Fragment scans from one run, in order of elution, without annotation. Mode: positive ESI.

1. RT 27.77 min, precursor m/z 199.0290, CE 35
66.974 7
68.988 24
71.025 5
72.100 8
79.091 15
80.998 19
82.926 44
83.993 4
85.021 3
86.052 5
93.028 12
95.069 21
97.003 42
98.032 3
100.019 11
107.046 23
108.052 2
109.054 5
110.127 5
110.981 31
112.073 2
114.014 13
115.029 2
121.095 18
125.079 8
128.071 9
134.946 7
139.128 3
142.122 3
153.154 3
156.196 9
157.977 100
163.200 4
164.153 2
171.001 3
181.125 13

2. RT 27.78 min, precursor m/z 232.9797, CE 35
176.939 3
191.817 100
194.888 3
217.992 13

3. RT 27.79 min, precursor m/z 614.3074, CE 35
517.618 20
539.887 42
541.726 82
555.190 14
567.984 33
570.425 59
572.949 50
576.823 13
578.482 32
579.896 57
582.202 31
587.127 41
589.878 27
590.763 32
593.769 64
595.836 100
596.752 28
602.332 30
606.543 8

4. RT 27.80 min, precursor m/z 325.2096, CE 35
212.255 3
213.222 4
268.174 45
269.137 100
307.202 2

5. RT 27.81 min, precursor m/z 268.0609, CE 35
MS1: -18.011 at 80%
104.951 2
109.113 3
166.005 3
170.206 3
212.079 100
224.173 5
227.018 25
250.143 19
252.072 7

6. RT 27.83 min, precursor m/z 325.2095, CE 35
212.122 3
213.154 2
268.172 69
269.149 100
283.937 2

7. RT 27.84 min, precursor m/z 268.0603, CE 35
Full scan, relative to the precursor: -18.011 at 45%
154.030 2
169.925 2
212.092 100
224.087 3
226.911 22
249.182 7
250.064 20
250.988 3

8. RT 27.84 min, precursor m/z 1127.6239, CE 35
999.682 100
1063.709 20
1091.268 55
1106.163 38
1114.906 62
1120.536 21

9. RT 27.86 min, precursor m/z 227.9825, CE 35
186.898 100
210.015 2

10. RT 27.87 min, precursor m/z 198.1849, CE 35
67.028 14
69.010 57
70.897 17
71.967 16
79.031 31
81.065 38
82.059 4
83.098 100
83.980 4
85.092 9
86.007 19
88.067 8
93.028 38
95.010 46
96.018 6
96.973 90
100.135 40
107.018 68
109.132 15
110.021 8
111.011 42
114.115 25
121.135 56
125.096 22
128.134 28
135.108 13
139.105 14
140.027 4
142.158 14
152.148 3
154.129 5
156.176 26
157.020 65
163.186 17
180.062 43
181.076 6

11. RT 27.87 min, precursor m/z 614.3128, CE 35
474.308 26
521.152 13
522.567 23
549.047 25
567.998 39
570.687 58
572.863 70
581.171 20
591.494 41
594.037 56
595.384 69
596.137 100
597.555 12
604.972 28

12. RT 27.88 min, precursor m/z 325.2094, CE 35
212.049 2
213.114 2
268.145 60
269.270 100

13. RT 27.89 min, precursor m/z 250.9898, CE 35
89.028 3
99.089 6
117.120 7
136.091 14
137.068 5
138.957 2
150.961 2
153.113 7
172.977 6
176.833 2
180.067 7
181.112 5
195.157 8
205.131 7
208.947 59
209.977 57
222.833 4
227.030 15
227.883 14
232.205 11
233.108 100
234.969 31
236.040 9

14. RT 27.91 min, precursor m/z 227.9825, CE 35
186.942 100
210.014 4

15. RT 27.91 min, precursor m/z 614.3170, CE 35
374.956 19
460.120 29
552.905 25
567.960 81
569.963 100
572.090 39
573.063 58
577.959 14
588.430 45
596.729 22
605.978 77

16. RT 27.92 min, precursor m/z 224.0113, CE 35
80.886 2
123.152 3
152.064 17
153.029 12
163.124 3
165.128 4
177.161 3
178.001 4
181.102 5
182.905 100
194.929 5
200.916 11
205.076 8
206.199 12
207.128 42
208.112 21
209.079 4
210.077 3

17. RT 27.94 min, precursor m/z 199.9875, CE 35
158.891 100

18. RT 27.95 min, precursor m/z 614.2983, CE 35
487.232 9
500.786 12
510.444 33
567.976 29
569.803 52
573.155 49
577.909 9
586.821 8
595.682 100
596.443 15
597.276 47
599.405 37
612.546 25

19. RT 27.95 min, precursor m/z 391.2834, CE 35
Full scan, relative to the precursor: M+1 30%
149.028 100
150.106 65
166.819 17
167.917 8
225.212 3
261.255 14
261.944 5
279.096 32
280.013 28
286.846 12
303.085 2
330.184 6
340.349 4
345.919 3
347.270 4
350.900 8
363.903 8
374.057 6
375.122 12
377.429 14
380.874 12
383.906 9

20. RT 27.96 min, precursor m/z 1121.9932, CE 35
440.010 2
463.102 3
667.199 4
758.375 2
759.253 3
766.104 2
777.867 7
778.750 4
779.437 4
790.059 9
858.006 4
870.353 7
877.986 16
878.993 5
890.115 11
891.451 7
990.151 100
991.262 14
1004.696 3
1078.763 2
1105.009 5

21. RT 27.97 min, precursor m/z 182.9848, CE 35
141.856 100

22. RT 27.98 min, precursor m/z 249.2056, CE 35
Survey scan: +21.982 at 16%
100.897 7
114.903 30
117.118 7
172.984 100
175.078 13
190.866 2
193.137 4
203.193 6
207.984 5
221.095 3
230.964 16

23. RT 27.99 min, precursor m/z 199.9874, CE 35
158.862 100
181.981 2

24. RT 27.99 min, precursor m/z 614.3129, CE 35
261.224 32
499.290 35
503.774 22
509.185 52
516.950 37
528.034 14
549.809 15
567.563 22
572.696 45
578.829 23
595.864 100
596.937 27
597.811 20

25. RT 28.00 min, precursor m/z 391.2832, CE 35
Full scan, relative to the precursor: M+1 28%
148.998 100
149.973 29
167.016 30
168.019 14
260.787 7
271.921 3
272.762 4
278.791 19
280.015 18
287.829 4
300.924 5
302.786 21
315.741 5
323.024 2
329.251 3
334.133 5
347.724 6
350.771 22
363.791 6
369.026 10
373.904 15
375.211 16
386.740 3

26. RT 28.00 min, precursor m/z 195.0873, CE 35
88.909 4
110.121 3
133.097 4
137.944 100
150.997 4
153.988 3
177.034 16

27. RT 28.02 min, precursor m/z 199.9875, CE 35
158.858 100

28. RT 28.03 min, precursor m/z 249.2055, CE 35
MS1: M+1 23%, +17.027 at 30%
100.964 7
114.931 37
117.077 12
172.964 100
174.864 9
186.892 3
192.963 4
206.807 2
207.958 5
208.967 4
220.924 2
226.981 2
230.950 12

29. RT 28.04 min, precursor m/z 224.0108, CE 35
110.964 5
142.007 2
145.078 2
147.033 4
152.078 14
153.065 12
178.056 3
180.093 3
180.982 4
182.981 100
195.218 3
200.822 6
205.195 7
206.081 7
207.119 42
208.045 16
209.107 3

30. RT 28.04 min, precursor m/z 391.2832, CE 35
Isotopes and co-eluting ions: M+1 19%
148.996 100
150.019 83
167.042 23
168.171 3
254.215 4
279.045 20
280.025 25
300.244 5
303.019 4
310.984 16
321.013 9
322.176 3
347.056 11
348.812 2
350.138 8
350.940 14
364.005 5
364.921 2
365.800 4
373.909 12
374.767 7
383.349 4

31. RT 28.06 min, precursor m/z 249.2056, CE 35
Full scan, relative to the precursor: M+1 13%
100.921 7
114.926 38
116.976 18
159.166 2
173.064 100
175.070 10
193.129 7
203.060 4
208.031 3
209.031 5
220.987 3
231.042 19
233.015 3

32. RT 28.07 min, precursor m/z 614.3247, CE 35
462.726 63
478.700 21
553.984 44
557.150 25
567.735 59
572.966 79
595.405 84
596.051 100
604.247 81
610.478 16

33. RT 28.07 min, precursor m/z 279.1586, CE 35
149.021 41
166.964 23
201.139 4
204.977 100
237.861 35
243.222 4
251.059 4
255.308 3
261.036 31
264.092 4

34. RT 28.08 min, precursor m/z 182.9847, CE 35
141.863 100

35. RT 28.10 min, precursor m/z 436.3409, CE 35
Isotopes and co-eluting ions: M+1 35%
149.037 4
275.176 3
278.988 3
378.391 2
390.461 26
391.107 100
394.787 5
415.069 4
417.976 4

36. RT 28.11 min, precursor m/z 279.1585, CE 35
148.993 26
166.961 32
204.838 100
237.907 44
261.163 11
262.786 2

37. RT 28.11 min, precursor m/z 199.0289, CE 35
67.041 12
68.942 28
71.946 9
78.954 10
81.005 33
82.110 4
83.040 36
84.044 6
85.036 6
85.986 10
93.064 20
94.865 22
96.111 6
97.073 42
97.999 5
100.030 13
106.957 26
109.088 7
111.038 33
111.999 3
113.977 10
121.094 23
122.007 2
122.954 5
124.151 5
125.074 8
128.060 14
134.988 5
138.176 5
139.033 4
142.026 3
157.916 100
163.164 6
170.979 3
180.129 12
181.108 10

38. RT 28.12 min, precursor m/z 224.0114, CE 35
136.907 7
138.157 3
144.970 3
150.176 4
152.077 15
152.995 23
165.130 2
167.123 6
168.050 2
178.110 4
179.194 5
180.081 2
182.921 100
189.036 3
195.247 3
196.140 4
201.096 4
205.253 8
207.044 25
208.099 22

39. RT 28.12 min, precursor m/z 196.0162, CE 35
138.024 100
139.073 16
151.978 4
154.982 55
162.979 4
172.875 3
178.088 15
181.043 3

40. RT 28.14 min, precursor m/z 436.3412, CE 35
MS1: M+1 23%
299.257 4
381.310 2
391.180 100
407.752 3
415.175 2
418.074 3
419.004 3

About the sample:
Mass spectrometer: LTQ-FT (Thermo Fisher Scientific)
Sample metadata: a blank or control run
Dataset: LC-MS analysis of parsley
